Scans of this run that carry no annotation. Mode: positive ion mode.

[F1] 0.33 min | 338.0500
(71.038,11)
(88.065,10)
(124.045,7)
(143.064,9)
(177.044,98)
(179.041,100)
(230.047,9)
(232.044,10)
(285.049,28)
(338.050,12)

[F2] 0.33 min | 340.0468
(71.040,15)
(73.037,8)
(88.066,18)
(90.062,11)
(105.090,7)
(177.043,27)
(179.040,100)
(181.037,32)
(234.041,8)
(287.042,12)

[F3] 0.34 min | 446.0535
(105.093,13)
(177.043,69)
(179.038,100)
(181.038,19)
(232.047,16)
(285.047,54)
(287.046,39)
(338.051,80)
(340.050,77)
(393.039,14)

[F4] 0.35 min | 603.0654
(177.040,44)
(283.049,23)
(285.049,68)
(336.069,22)
(338.061,11)
(391.055,100)
(443.061,13)
(444.051,31)
(497.047,40)
(550.064,14)

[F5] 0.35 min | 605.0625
(285.056,87)
(336.060,54)
(338.048,53)
(339.051,65)
(340.049,76)
(391.054,47)
(393.046,70)
(444.059,50)
(445.060,50)
(446.047,100)

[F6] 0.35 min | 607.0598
(285.052,20)
(338.047,11)
(340.044,55)
(446.062,38)
(447.044,38)
(500.532,27)
(501.034,100)
(525.280,55)

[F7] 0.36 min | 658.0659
(208.104,30)
(462.198,45)
(581.232,100)

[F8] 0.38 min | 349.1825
(138.941,3)
(150.978,5)
(166.951,7)
(168.949,9)
(251.046,3)
(266.928,3)
(267.039,3)
(267.100,9)
(291.039,12)
(349.178,100)

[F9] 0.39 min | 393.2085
(112.896,16)
(114.893,62)
(136.941,28)
(212.969,33)
(218.946,11)
(228.982,9)
(292.884,15)
(294.874,100)
(294.930,36)
(295.004,14)

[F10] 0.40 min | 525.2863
(136.936,31)
(234.918,30)
(247.066,31)
(263.037,83)
(329.043,27)
(345.044,25)
(360.952,25)
(426.924,27)
(443.060,56)
(465.166,100)

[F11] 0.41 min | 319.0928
(122.924,2)
(136.940,62)
(138.938,100)
(218.943,29)
(220.904,3)
(220.942,48)
(234.917,3)
(236.915,29)
(274.909,4)
(319.095,24)

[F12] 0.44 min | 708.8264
(136.940,28)
(218.944,20)
(234.916,60)
(316.919,57)
(332.894,56)
(414.896,40)
(512.874,90)
(528.859,15)
(610.851,100)
(708.822,82)

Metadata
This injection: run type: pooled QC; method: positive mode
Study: Metabolomics Workbench ST000674 - GNPS - Bmal1-ethanol based diet and liver injury
